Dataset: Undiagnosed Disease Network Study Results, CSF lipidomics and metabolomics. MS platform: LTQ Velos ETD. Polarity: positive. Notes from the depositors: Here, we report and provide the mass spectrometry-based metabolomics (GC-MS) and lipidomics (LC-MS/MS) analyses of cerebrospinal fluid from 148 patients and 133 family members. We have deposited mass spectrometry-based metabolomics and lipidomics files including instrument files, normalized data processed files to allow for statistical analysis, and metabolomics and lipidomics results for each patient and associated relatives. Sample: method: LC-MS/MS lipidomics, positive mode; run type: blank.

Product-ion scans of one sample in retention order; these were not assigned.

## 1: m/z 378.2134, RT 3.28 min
[97.065, 100%]
[99.044, 91%]
[113.060, 51%]
[360.268, 49%]
[360.207, 44%]
[277.031, 39%]
[101.059, 39%]
[115.075, 38%]
[166.210, 37%]

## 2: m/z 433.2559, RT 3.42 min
[415.234, 100%]
[416.283, 81%]
[322.988, 45%]
[373.110, 44%]
[320.902, 39%]
[391.154, 22%]
[375.164, 21%]
[389.251, 17%]
[397.232, 17%]
[345.104, 16%]
[387.424, 16%]
[318.975, 13%]
[329.101, 13%]
[359.368, 11%]
[123.114, 11%]
[401.384, 11%]
[141.172, 10%]
[293.102, 10%]
[221.117, 10%]
[289.253, 10%]
[211.011, 10%]
[333.374, 9%]

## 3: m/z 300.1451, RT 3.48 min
[283.240, 100%]
[282.155, 66%]
[254.239, 11%]
[268.288, 10%]
[240.210, 8%]
[265.172, 7%]
[241.159, 6%]
[255.208, 5%]
[225.254, 5%]
[211.270, 5%]
[257.090, 5%]
[151.156, 4%]
[174.149, 4%]
[170.108, 4%]
[179.231, 4%]
[167.176, 3%]
[243.295, 3%]
[280.346, 3%]
[239.153, 3%]
[209.162, 3%]
[242.046, 3%]
[290.981, 3%]

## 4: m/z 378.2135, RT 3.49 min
[99.045, 100%]
[101.060, 94%]
[132.075, 69%]
[97.064, 68%]
[319.940, 54%]
[192.189, 54%]
[214.916, 52%]
[176.078, 52%]
[191.843, 47%]
[321.379, 47%]

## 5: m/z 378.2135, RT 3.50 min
[360.161, 100%]
[361.195, 49%]
[343.193, 39%]
[99.090, 35%]
[97.070, 25%]
[101.046, 19%]
[318.085, 17%]
[113.049, 16%]
[248.040, 15%]
[141.026, 11%]
[157.075, 10%]
[127.090, 10%]
[337.270, 10%]
[332.376, 9%]
[293.063, 9%]
[123.067, 8%]
[333.094, 8%]
[155.194, 8%]
[317.073, 7%]
[297.048, 7%]
[278.074, 7%]
[139.057, 7%]

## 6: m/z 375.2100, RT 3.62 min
[357.164, 100%]
[358.253, 47%]
[315.134, 28%]
[331.187, 25%]
[316.992, 24%]
[339.243, 15%]
[329.155, 14%]
[123.165, 12%]
[292.888, 12%]
[270.108, 11%]
[301.019, 11%]
[347.111, 11%]
[298.116, 10%]
[319.001, 9%]
[333.121, 8%]
[297.205, 8%]
[259.074, 8%]
[311.050, 8%]
[340.245, 7%]
[291.189, 7%]
[191.192, 6%]
[271.138, 6%]

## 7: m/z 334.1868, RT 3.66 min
[317.104, 100%]
[171.006, 47%]
[316.148, 38%]
[97.123, 35%]
[115.111, 34%]
[101.140, 31%]
[113.062, 31%]
[299.163, 28%]
[169.089, 27%]
[123.091, 20%]
[167.107, 19%]
[149.065, 18%]
[111.076, 17%]
[157.107, 16%]
[141.115, 12%]
[271.078, 11%]
[289.283, 10%]
[257.093, 10%]
[274.123, 10%]
[125.000, 9%]
[131.074, 8%]
[127.040, 8%]

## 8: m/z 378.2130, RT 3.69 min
[99.044, 100%]
[97.065, 70%]
[101.060, 54%]
[360.178, 48%]
[115.075, 48%]
[360.110, 46%]
[134.107, 35%]
[290.150, 35%]

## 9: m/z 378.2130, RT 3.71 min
[361.144, 100%]
[360.239, 94%]
[317.983, 49%]
[99.079, 42%]
[115.088, 33%]
[113.052, 33%]
[343.211, 30%]
[97.104, 24%]
[337.156, 22%]
[123.158, 22%]
[139.165, 18%]
[248.232, 18%]
[319.053, 17%]
[95.122, 16%]
[111.089, 16%]
[169.202, 16%]
[315.027, 15%]
[156.986, 14%]
[336.281, 13%]
[101.129, 13%]
[141.127, 12%]
[85.119, 11%]

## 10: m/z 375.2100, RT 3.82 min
[357.135, 100%]
[358.161, 57%]
[315.095, 18%]
[319.302, 12%]
[339.405, 12%]
[340.337, 12%]
[317.127, 10%]
[301.184, 10%]
[347.329, 9%]
[287.113, 8%]
[329.146, 7%]
[341.083, 7%]
[271.265, 6%]
[331.204, 6%]
[333.259, 6%]
[270.314, 6%]
[261.092, 5%]
[263.210, 5%]
[245.149, 5%]
[332.133, 5%]
[289.031, 5%]
[315.916, 5%]

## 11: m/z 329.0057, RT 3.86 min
[252.940, 100%]
[250.978, 52%]
[174.950, 10%]
[176.985, 5%]
[311.034, 5%]
[251.961, 2%]
[255.086, 2%]
[197.067, 2%]
[98.946, 2%]
[283.216, 1%]

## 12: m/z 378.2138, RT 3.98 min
[360.187, 100%]
[99.044, 97%]
[123.080, 93%]
[115.076, 92%]
[360.105, 91%]
[101.060, 91%]
[353.283, 61%]
[310.923, 60%]
[127.969, 58%]
[98.941, 57%]
[285.227, 54%]
[106.985, 53%]
[93.077, 51%]

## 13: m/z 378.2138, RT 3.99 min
[361.172, 100%]
[360.129, 76%]
[99.054, 46%]
[342.970, 33%]
[140.923, 18%]
[97.120, 18%]
[318.189, 17%]
[123.095, 17%]
[293.101, 16%]
[157.052, 16%]
[337.134, 16%]
[255.158, 15%]
[111.040, 15%]
[334.136, 13%]
[291.210, 13%]
[191.141, 12%]
[265.182, 12%]
[101.124, 11%]
[159.139, 11%]
[115.101, 11%]
[248.144, 10%]
[300.210, 10%]

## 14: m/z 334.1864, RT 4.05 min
[317.126, 100%]
[171.089, 59%]
[97.012, 51%]
[316.101, 49%]
[101.079, 40%]
[299.089, 34%]
[115.090, 29%]
[149.095, 28%]
[169.082, 26%]
[113.038, 25%]
[109.004, 24%]
[99.058, 20%]
[111.132, 20%]
[123.085, 20%]
[157.088, 17%]
[257.078, 17%]
[167.089, 15%]
[141.154, 15%]
[271.028, 14%]
[155.185, 13%]
[187.089, 12%]
[125.037, 11%]

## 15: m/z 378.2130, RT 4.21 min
[360.169, 100%]
[361.262, 89%]
[99.056, 43%]
[343.103, 34%]
[115.064, 31%]
[97.104, 29%]
[123.090, 28%]
[317.962, 25%]
[111.069, 24%]
[337.213, 18%]
[157.129, 17%]
[141.042, 16%]
[314.802, 15%]
[101.068, 15%]
[320.007, 14%]
[95.120, 14%]
[85.051, 14%]
[290.178, 13%]
[330.984, 13%]
[355.175, 12%]
[121.136, 11%]
[113.030, 11%]

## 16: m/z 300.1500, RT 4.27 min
[283.161, 100%]
[282.335, 41%]
[240.161, 10%]
[241.103, 8%]
[281.163, 6%]
[265.246, 6%]
[253.161, 5%]
[225.190, 5%]
[179.154, 5%]
[229.053, 5%]
[255.133, 4%]
[212.268, 4%]
[244.241, 3%]
[257.060, 3%]
[264.271, 3%]
[268.050, 2%]
[223.176, 2%]
[237.216, 2%]
[187.167, 2%]
[247.182, 2%]
[271.227, 2%]

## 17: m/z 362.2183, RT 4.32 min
[345.166, 100%]
[191.171, 33%]
[327.080, 22%]
[344.260, 19%]
[156.975, 15%]
[113.129, 13%]
[99.087, 9%]
[115.135, 7%]
[195.044, 6%]
[232.176, 6%]
[302.139, 5%]
[303.026, 4%]
[319.159, 4%]
[275.187, 4%]
[295.275, 3%]
[317.258, 3%]
[301.305, 3%]
[199.232, 3%]
[299.211, 3%]
[197.165, 3%]
[139.159, 3%]
[181.133, 3%]

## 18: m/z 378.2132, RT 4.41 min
[360.196, 100%]
[361.230, 51%]
[343.220, 27%]
[99.096, 26%]
[115.125, 21%]
[113.048, 21%]
[317.995, 16%]
[248.206, 16%]
[123.089, 15%]
[337.016, 15%]
[333.154, 13%]
[101.112, 11%]
[142.112, 10%]
[157.134, 9%]
[179.172, 9%]
[350.343, 8%]
[319.017, 8%]
[95.097, 7%]
[139.127, 7%]
[333.934, 6%]
[321.304, 6%]
[246.224, 6%]

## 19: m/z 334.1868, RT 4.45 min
[317.121, 100%]
[316.251, 49%]
[97.070, 44%]
[100.978, 39%]
[171.167, 39%]
[169.165, 34%]
[115.075, 31%]
[167.052, 28%]
[149.097, 25%]
[113.052, 23%]
[299.234, 23%]
[99.012, 22%]
[123.158, 21%]
[111.047, 17%]
[157.059, 16%]
[109.071, 15%]
[257.181, 11%]
[140.999, 11%]
[186.951, 10%]
[139.079, 10%]
[289.114, 10%]
[271.096, 9%]

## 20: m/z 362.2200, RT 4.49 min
[345.153, 100%]
[344.233, 27%]
[327.179, 16%]
[113.115, 14%]
[123.131, 11%]
[101.038, 10%]
[99.120, 10%]
[302.976, 9%]
[97.131, 9%]
[111.092, 8%]
[157.129, 8%]
[299.170, 7%]
[302.266, 7%]
[285.203, 6%]
[295.199, 5%]
[232.139, 5%]
[185.221, 5%]
[326.331, 5%]
[115.115, 5%]
[141.120, 4%]
[227.153, 4%]
[249.136, 4%]

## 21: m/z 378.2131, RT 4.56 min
[97.065, 100%]
[131.070, 55%]
[99.044, 51%]
[115.076, 49%]
[123.080, 47%]
[350.310, 45%]
[360.116, 43%]
[101.060, 41%]
[171.050, 40%]
[137.094, 38%]
[262.051, 37%]
[320.130, 36%]
[119.125, 33%]
[360.212, 32%]
[193.968, 32%]
[123.047, 31%]
[158.127, 29%]

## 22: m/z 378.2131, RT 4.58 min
[360.212, 100%]
[361.127, 47%]
[99.027, 31%]
[343.228, 24%]
[115.080, 23%]
[97.022, 22%]
[113.049, 19%]
[248.047, 17%]
[157.204, 17%]
[141.093, 16%]
[318.063, 14%]
[300.288, 12%]
[319.164, 11%]
[355.117, 11%]
[101.087, 10%]
[85.099, 10%]
[350.312, 9%]
[320.078, 9%]
[192.977, 9%]
[337.228, 9%]
[331.350, 8%]
[315.157, 8%]

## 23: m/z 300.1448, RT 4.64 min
[300.147, 100%]
[283.214, 31%]
[242.189, 3%]
[254.267, 3%]
[240.138, 1%]
[257.016, 1%]
[258.948, 1%]
[183.070, 1%]
[255.296, 1%]
[265.273, 1%]
[281.346, 1%]
[212.100, 1%]
[258.046, 1%]
[222.263, 1%]
[162.128, 1%]
[236.222, 1%]
[272.227, 1%]
[163.013, 1%]
[135.112, 1%]
[156.922, 1%]
[214.240, 1%]
[243.212, 1%]

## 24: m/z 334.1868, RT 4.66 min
[317.129, 100%]
[316.195, 60%]
[171.168, 59%]
[97.070, 58%]
[115.071, 52%]
[113.018, 50%]
[169.079, 43%]
[101.025, 43%]
[149.148, 34%]
[167.067, 34%]
[299.131, 29%]
[257.149, 21%]
[141.126, 20%]
[99.105, 19%]
[123.131, 17%]
[157.130, 13%]
[204.138, 12%]
[131.078, 11%]
[275.131, 10%]
[181.056, 10%]
[187.057, 10%]
[271.226, 10%]

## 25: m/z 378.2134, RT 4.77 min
[360.243, 100%]
[361.168, 85%]
[113.123, 33%]
[343.270, 29%]
[115.146, 28%]
[248.186, 27%]
[337.187, 27%]
[157.146, 23%]
[123.116, 22%]
[141.133, 21%]
[99.129, 20%]
[298.357, 17%]
[334.120, 14%]
[333.118, 14%]
[97.130, 12%]
[318.167, 11%]
[292.949, 11%]
[350.066, 11%]
[227.136, 11%]
[315.106, 10%]
[111.020, 10%]
[311.278, 10%]

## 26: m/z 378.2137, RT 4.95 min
[97.065, 100%]
[141.092, 92%]
[99.044, 86%]
[115.076, 77%]
[360.115, 74%]
[123.081, 67%]
[360.224, 66%]
[262.047, 60%]
[101.060, 50%]
[310.044, 43%]
[334.016, 42%]
[148.924, 41%]
[248.899, 40%]
[208.844, 39%]
[192.072, 37%]

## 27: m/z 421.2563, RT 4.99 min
[403.233, 100%]
[341.219, 92%]
[404.249, 29%]
[361.165, 27%]
[333.234, 24%]
[385.159, 18%]
[386.148, 14%]
[377.154, 14%]
[363.157, 13%]
[321.265, 12%]
[375.259, 11%]
[263.189, 9%]
[347.054, 8%]
[307.219, 8%]
[379.230, 8%]
[123.076, 7%]
[207.138, 7%]
[380.241, 7%]
[357.250, 7%]
[412.270, 6%]
[337.246, 6%]
[237.226, 6%]

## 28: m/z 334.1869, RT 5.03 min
[317.208, 100%]
[171.120, 42%]
[97.049, 39%]
[316.239, 38%]
[157.012, 29%]
[101.094, 29%]
[169.100, 26%]
[99.096, 22%]
[167.058, 19%]
[109.032, 19%]
[149.133, 19%]
[123.059, 18%]
[299.161, 17%]
[131.076, 12%]
[155.064, 12%]
[257.152, 10%]
[111.093, 9%]
[277.108, 7%]
[204.205, 7%]
[141.081, 7%]
[271.164, 7%]
[187.190, 7%]

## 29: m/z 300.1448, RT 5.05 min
[283.100, 100%]
[282.151, 62%]
[265.148, 11%]
[240.264, 10%]
[241.067, 10%]
[254.296, 9%]
[224.042, 8%]
[264.178, 7%]
[200.111, 6%]
[221.196, 5%]
[199.076, 4%]
[139.945, 4%]
[112.072, 4%]
[255.202, 4%]
[242.287, 4%]
[99.064, 4%]
[214.881, 4%]
[137.158, 3%]
[237.281, 3%]
[152.039, 3%]
[189.049, 3%]
[123.143, 3%]

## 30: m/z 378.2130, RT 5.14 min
[99.044, 100%]
[360.112, 85%]
[97.065, 83%]
[123.081, 57%]
[115.075, 56%]
[279.054, 41%]
[360.237, 41%]
[113.059, 38%]
[141.007, 34%]
[371.664, 32%]
[97.967, 30%]

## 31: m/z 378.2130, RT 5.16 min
[360.217, 100%]
[361.154, 66%]
[298.254, 47%]
[115.149, 40%]
[123.125, 36%]
[99.115, 28%]
[157.093, 20%]
[248.219, 19%]
[343.312, 18%]
[297.154, 17%]
[113.060, 17%]
[318.086, 16%]
[101.124, 13%]
[320.146, 12%]
[95.129, 11%]
[155.139, 10%]
[346.224, 9%]
[323.183, 9%]
[342.126, 9%]
[293.099, 8%]
[225.085, 8%]
[369.363, 7%]

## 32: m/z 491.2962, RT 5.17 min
[371.164, 100%]
[411.184, 70%]
[164.921, 29%]
[357.147, 18%]
[433.145, 14%]
[435.122, 13%]
[123.080, 12%]
[171.148, 12%]
[197.078, 12%]
[99.044, 11%]
[255.124, 10%]
[142.947, 10%]
[179.103, 9%]
[121.042, 9%]
[300.353, 9%]
[444.669, 8%]
[358.105, 8%]
[358.145, 8%]

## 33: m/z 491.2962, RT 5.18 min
[473.215, 100%]
[433.215, 29%]
[474.171, 23%]
[361.122, 22%]
[411.156, 21%]
[431.215, 19%]
[403.143, 18%]
[447.068, 16%]
[432.033, 13%]
[456.284, 13%]
[371.272, 12%]
[455.123, 9%]
[445.306, 8%]
[449.145, 8%]
[415.141, 8%]
[393.255, 8%]
[483.226, 7%]
[417.286, 7%]
[372.299, 7%]
[475.129, 7%]
[283.227, 7%]
[406.970, 6%]

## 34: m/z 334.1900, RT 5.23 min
[317.153, 100%]
[171.073, 53%]
[97.066, 52%]
[101.137, 44%]
[316.277, 39%]
[113.041, 38%]
[149.126, 36%]
[169.091, 33%]
[115.091, 30%]
[109.072, 25%]
[157.049, 23%]
[274.209, 22%]
[299.257, 18%]
[257.211, 17%]
[167.133, 17%]
[155.174, 17%]
[141.104, 16%]
[123.131, 16%]
[131.090, 15%]
[267.096, 13%]
[139.104, 12%]
[290.163, 11%]

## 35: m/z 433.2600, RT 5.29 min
[416.276, 100%]
[415.149, 99%]
[320.988, 37%]
[323.059, 29%]
[372.927, 29%]
[375.248, 28%]
[289.299, 22%]
[275.086, 22%]
[389.245, 19%]
[424.981, 18%]
[374.268, 16%]
[319.095, 15%]
[141.162, 15%]
[397.243, 14%]
[281.335, 13%]
[293.354, 13%]
[299.231, 12%]
[359.190, 12%]
[345.197, 11%]
[313.212, 11%]
[377.301, 11%]
[387.268, 11%]

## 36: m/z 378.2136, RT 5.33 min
[99.044, 100%]
[97.065, 79%]
[141.092, 70%]
[115.075, 64%]
[95.086, 56%]
[113.060, 48%]
[142.098, 47%]
[101.060, 47%]
[360.224, 43%]
[360.169, 41%]
[109.064, 41%]
[159.970, 37%]
[273.129, 36%]
[166.990, 35%]
[177.075, 35%]
[332.765, 34%]
[360.275, 34%]
[151.181, 32%]
[346.164, 32%]

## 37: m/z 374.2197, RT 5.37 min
[357.364, 100%]
[358.228, 57%]
[315.128, 26%]
[317.163, 24%]
[331.119, 21%]
[339.193, 19%]
[340.349, 18%]
[319.329, 14%]
[329.266, 13%]
[345.242, 9%]
[287.174, 9%]
[356.376, 8%]
[169.212, 8%]
[367.075, 7%]
[333.228, 7%]
[217.109, 6%]
[157.109, 6%]
[271.126, 6%]
[289.037, 6%]
[189.199, 5%]
[334.250, 5%]
[235.108, 5%]

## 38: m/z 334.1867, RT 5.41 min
[317.188, 100%]
[101.060, 35%]
[171.162, 30%]
[97.045, 24%]
[115.067, 23%]
[113.092, 22%]
[316.314, 22%]
[169.068, 18%]
[99.102, 16%]
[149.126, 16%]
[299.239, 15%]
[111.094, 13%]
[257.086, 12%]
[109.110, 11%]
[167.105, 11%]
[315.659, 10%]
[123.138, 10%]
[157.159, 9%]
[204.083, 8%]
[183.134, 7%]
[187.124, 7%]
[275.095, 7%]

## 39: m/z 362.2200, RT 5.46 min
[116.053, 100%]
[204.940, 31%]
[99.044, 25%]
[123.081, 14%]
[97.065, 14%]
[115.075, 14%]
[101.060, 13%]
[95.085, 10%]
[111.080, 8%]
[318.034, 7%]
[210.126, 6%]
[274.073, 6%]
[198.061, 6%]
[313.306, 6%]
[321.083, 6%]
[134.923, 6%]
[296.063, 6%]
[267.096, 6%]
[124.963, 5%]
[334.405, 5%]
[250.933, 5%]
[183.801, 5%]

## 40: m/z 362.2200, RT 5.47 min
[345.117, 100%]
[344.171, 34%]
[362.220, 24%]
[326.986, 24%]
[301.898, 22%]
[97.059, 15%]
[99.000, 14%]
[123.052, 11%]
[232.221, 11%]
[113.122, 10%]
[157.071, 10%]
[114.893, 10%]
[116.135, 9%]
[317.215, 8%]
[137.008, 7%]
[101.074, 6%]
[302.951, 6%]
[319.046, 6%]
[195.172, 6%]
[260.213, 6%]
[347.111, 6%]
[139.007, 5%]

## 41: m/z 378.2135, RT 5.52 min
[99.044, 100%]
[123.080, 70%]
[97.064, 58%]
[115.076, 56%]
[262.047, 47%]
[131.070, 45%]
[141.091, 40%]
[319.851, 36%]
[177.016, 35%]
[167.054, 33%]
[156.004, 32%]
[310.690, 31%]
[123.055, 29%]
[360.242, 28%]
[184.871, 27%]

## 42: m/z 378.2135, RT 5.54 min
[360.258, 100%]
[361.172, 84%]
[97.124, 39%]
[343.182, 30%]
[115.070, 29%]
[99.094, 26%]
[320.183, 26%]
[113.035, 25%]
[248.308, 23%]
[157.124, 22%]
[342.360, 21%]
[337.167, 18%]
[142.067, 18%]
[141.067, 17%]
[318.247, 16%]
[350.319, 16%]
[293.074, 16%]
[158.914, 16%]
[355.143, 15%]
[359.440, 13%]
[123.085, 11%]
[300.332, 11%]

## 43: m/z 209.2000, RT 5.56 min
[191.053, 100%]
[149.114, 35%]
[167.100, 32%]
[163.122, 16%]
[151.196, 14%]
[139.141, 14%]
[109.129, 5%]
[177.222, 5%]
[181.178, 5%]
[173.188, 4%]
[133.128, 3%]
[165.131, 3%]
[111.093, 2%]
[179.152, 2%]
[127.163, 2%]
[163.902, 2%]
[147.186, 1%]
[155.115, 1%]
[99.089, 1%]

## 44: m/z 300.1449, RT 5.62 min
[283.094, 100%]
[282.091, 31%]
[254.149, 7%]
[255.227, 5%]
[241.201, 5%]
[237.151, 5%]
[225.173, 5%]
[258.262, 4%]
[123.141, 4%]
[200.233, 3%]
[272.145, 3%]
[247.097, 3%]
[218.156, 2%]
[170.030, 2%]
[155.150, 2%]
[253.264, 2%]
[270.191, 2%]
[264.262, 2%]
[168.126, 2%]
[152.036, 2%]

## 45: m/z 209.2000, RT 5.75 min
[191.108, 100%]
[149.030, 47%]
[167.164, 28%]
[182.217, 20%]
[163.198, 13%]
[151.146, 11%]
[121.114, 7%]
[135.141, 7%]
[124.093, 5%]
[123.099, 4%]
[113.016, 4%]
[165.130, 3%]
[177.123, 3%]
[181.174, 3%]
[109.130, 3%]
[111.137, 2%]
[133.130, 2%]
[166.193, 2%]
[168.095, 2%]
[99.043, 2%]
[125.149, 1%]

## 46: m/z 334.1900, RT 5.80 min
[317.203, 100%]
[101.037, 40%]
[316.222, 38%]
[115.047, 35%]
[171.017, 33%]
[167.146, 31%]
[169.112, 28%]
[298.963, 24%]
[113.125, 21%]
[157.070, 20%]
[149.100, 20%]
[109.125, 19%]
[99.109, 18%]
[111.038, 17%]
[141.173, 15%]
[275.064, 13%]
[123.057, 13%]
[274.067, 10%]
[271.106, 9%]
[155.028, 9%]
[139.155, 8%]
[267.222, 8%]

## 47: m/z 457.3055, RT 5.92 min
[399.184, 100%]
[439.131, 10%]
[397.064, 5%]
[440.243, 3%]
[412.991, 3%]
[325.222, 2%]
[369.231, 2%]
[327.167, 2%]
[372.051, 2%]
[309.217, 2%]
[267.129, 2%]
[411.083, 2%]
[421.217, 2%]
[211.097, 1%]
[383.100, 1%]
[401.142, 1%]
[265.040, 1%]
[295.071, 1%]
[448.322, 1%]

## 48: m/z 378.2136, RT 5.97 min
[97.065, 100%]
[99.044, 91%]
[298.215, 88%]
[113.060, 63%]
[115.075, 51%]
[123.081, 42%]
[355.122, 42%]
[101.060, 40%]
[141.091, 39%]
[125.060, 38%]
[269.229, 35%]
[93.986, 33%]
[215.904, 33%]
[287.056, 32%]
[360.301, 31%]
[127.076, 30%]

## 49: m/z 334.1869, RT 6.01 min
[317.135, 100%]
[97.035, 50%]
[316.099, 44%]
[100.994, 43%]
[171.130, 39%]
[115.122, 30%]
[169.156, 29%]
[167.022, 27%]
[113.006, 22%]
[149.127, 21%]
[111.132, 20%]
[99.130, 19%]
[299.232, 19%]
[157.098, 17%]
[155.141, 17%]
[257.117, 15%]
[141.099, 11%]
[204.245, 9%]
[289.197, 9%]
[131.126, 9%]
[127.110, 8%]
[95.119, 8%]

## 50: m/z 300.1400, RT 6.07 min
[283.162, 100%]
[282.226, 52%]
[240.200, 9%]
[241.010, 9%]
[264.280, 8%]
[265.175, 7%]
[200.225, 7%]
[258.191, 6%]
[199.144, 6%]
[254.230, 6%]
[255.253, 5%]
[272.340, 4%]
[226.223, 4%]
[153.116, 4%]
[111.119, 3%]
[257.127, 3%]
[207.175, 3%]
[242.034, 3%]
[237.169, 3%]
[252.104, 3%]
[168.145, 3%]
[123.131, 3%]

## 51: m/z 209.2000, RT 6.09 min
[191.098, 100%]
[149.062, 58%]
[167.080, 40%]
[182.198, 39%]
[139.071, 20%]
[177.171, 9%]
[153.140, 8%]
[152.161, 7%]
[151.175, 7%]
[163.143, 6%]
[166.162, 6%]
[181.177, 5%]
[135.111, 5%]
[124.121, 4%]
[165.183, 3%]
[121.145, 3%]
[111.139, 3%]
[137.145, 2%]
[113.128, 2%]
[98.018, 1%]
[71.029, 1%]
[107.033, 1%]

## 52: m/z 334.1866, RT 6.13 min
[317.150, 100%]
[316.089, 45%]
[169.142, 43%]
[171.063, 37%]
[167.048, 34%]
[99.084, 33%]
[101.012, 33%]
[149.148, 30%]
[157.139, 26%]
[113.018, 25%]
[109.146, 23%]
[111.094, 21%]
[299.213, 20%]
[123.119, 16%]
[274.115, 15%]
[257.135, 14%]
[138.994, 12%]
[125.092, 11%]
[275.193, 10%]
[281.215, 9%]
[239.203, 8%]
[267.105, 7%]

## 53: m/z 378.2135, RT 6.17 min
[378.208, 100%]
[360.351, 66%]
[361.296, 27%]
[115.036, 14%]
[315.168, 13%]
[342.181, 13%]
[123.103, 13%]
[141.152, 12%]
[99.130, 10%]
[97.078, 10%]
[113.087, 9%]
[157.138, 9%]
[101.118, 7%]
[343.292, 7%]
[350.151, 7%]
[337.099, 7%]
[318.161, 6%]
[293.023, 6%]
[111.131, 6%]
[334.231, 5%]
[290.297, 5%]
[164.090, 5%]

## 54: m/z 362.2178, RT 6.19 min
[345.219, 100%]
[344.372, 24%]
[327.133, 18%]
[157.077, 11%]
[97.082, 11%]
[113.105, 9%]
[305.172, 8%]
[285.302, 7%]
[116.068, 7%]
[303.288, 7%]
[302.200, 7%]
[111.123, 6%]
[260.174, 6%]
[123.032, 5%]
[101.099, 5%]
[256.906, 5%]
[326.175, 4%]
[317.170, 4%]
[318.149, 4%]
[135.117, 4%]
[232.296, 3%]
[245.040, 3%]

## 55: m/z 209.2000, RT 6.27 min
[191.068, 100%]
[149.090, 41%]
[167.000, 38%]
[139.091, 23%]
[151.196, 10%]
[153.156, 10%]
[163.159, 10%]
[192.116, 7%]
[121.140, 4%]
[173.163, 4%]
[135.110, 4%]
[113.067, 4%]
[177.112, 4%]
[181.147, 3%]
[165.065, 3%]
[137.040, 2%]
[125.064, 2%]
[109.102, 2%]
[97.027, 2%]
[111.150, 1%]
[206.021, 1%]

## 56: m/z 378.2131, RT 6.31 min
[360.157, 100%]
[361.153, 89%]
[113.098, 36%]
[318.102, 36%]
[99.123, 34%]
[97.128, 33%]
[115.111, 33%]
[123.000, 26%]
[111.085, 26%]
[101.125, 26%]
[337.180, 25%]
[139.013, 22%]
[320.086, 22%]
[315.212, 20%]
[196.129, 20%]
[343.195, 19%]
[195.177, 18%]
[342.210, 16%]
[350.379, 15%]
[191.172, 15%]
[301.109, 14%]
[141.060, 14%]

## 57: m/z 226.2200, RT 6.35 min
[208.142, 100%]
[167.183, 86%]
[166.125, 40%]
[209.211, 19%]
[180.214, 18%]
[168.132, 18%]
[154.163, 11%]
[122.055, 8%]
[156.042, 8%]
[214.018, 6%]
[152.161, 5%]
[144.099, 3%]
[128.023, 3%]
[101.131, 3%]
[194.183, 3%]
[211.162, 3%]
[209.832, 3%]
[126.121, 3%]
[115.144, 3%]
[155.039, 3%]
[191.165, 3%]
[178.092, 2%]

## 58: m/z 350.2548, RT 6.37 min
[171.108, 100%]
[218.113, 91%]
[332.195, 9%]
[333.189, 8%]
[144.127, 6%]
[143.049, 5%]
[115.129, 4%]
[189.037, 2%]
[159.094, 2%]
[273.218, 1%]
[315.137, 1%]
[292.091, 1%]
[287.107, 1%]
[290.120, 1%]
[117.137, 1%]
[291.248, 1%]

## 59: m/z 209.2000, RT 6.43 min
[191.052, 100%]
[149.098, 44%]
[182.193, 37%]
[167.037, 29%]
[151.145, 12%]
[153.152, 10%]
[163.152, 8%]
[192.165, 6%]
[100.128, 6%]
[177.156, 6%]
[135.073, 6%]
[121.085, 5%]
[166.119, 3%]
[173.128, 3%]
[181.130, 3%]
[111.086, 2%]
[147.100, 2%]
[165.198, 1%]
[123.040, 1%]
[110.146, 1%]

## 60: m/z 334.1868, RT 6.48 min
[317.144, 100%]
[316.142, 42%]
[97.054, 40%]
[101.115, 36%]
[171.009, 29%]
[115.074, 26%]
[169.031, 23%]
[99.099, 23%]
[299.135, 22%]
[113.106, 21%]
[149.104, 20%]
[109.131, 17%]
[123.081, 15%]
[271.015, 15%]
[131.129, 14%]
[167.121, 14%]
[183.196, 10%]
[111.010, 9%]
[155.099, 9%]
[274.105, 8%]
[157.025, 8%]
[275.040, 7%]

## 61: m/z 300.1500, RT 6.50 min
[283.187, 100%]
[282.234, 38%]
[240.131, 12%]
[254.281, 10%]
[281.273, 10%]
[241.102, 9%]
[265.149, 9%]
[200.155, 7%]
[198.161, 5%]
[237.137, 4%]
[273.061, 4%]
[225.142, 4%]
[269.174, 4%]
[256.936, 3%]
[264.241, 3%]
[115.068, 3%]

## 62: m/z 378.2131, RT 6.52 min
[360.298, 100%]
[361.130, 79%]
[99.109, 31%]
[115.127, 26%]
[318.097, 21%]
[342.267, 21%]
[113.087, 20%]
[337.201, 19%]
[248.270, 16%]
[343.203, 16%]
[296.840, 16%]
[334.093, 15%]
[293.103, 15%]
[319.156, 15%]
[333.233, 14%]
[302.306, 14%]
[101.089, 13%]
[315.207, 13%]
[327.220, 13%]
[222.144, 12%]
[157.172, 12%]
[220.177, 12%]

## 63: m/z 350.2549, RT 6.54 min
[171.085, 100%]
[218.077, 94%]
[332.289, 9%]
[144.100, 7%]
[143.134, 5%]
[115.021, 4%]
[333.174, 3%]
[189.161, 2%]
[117.052, 2%]
[315.185, 1%]
[290.363, 1%]
[201.160, 1%]
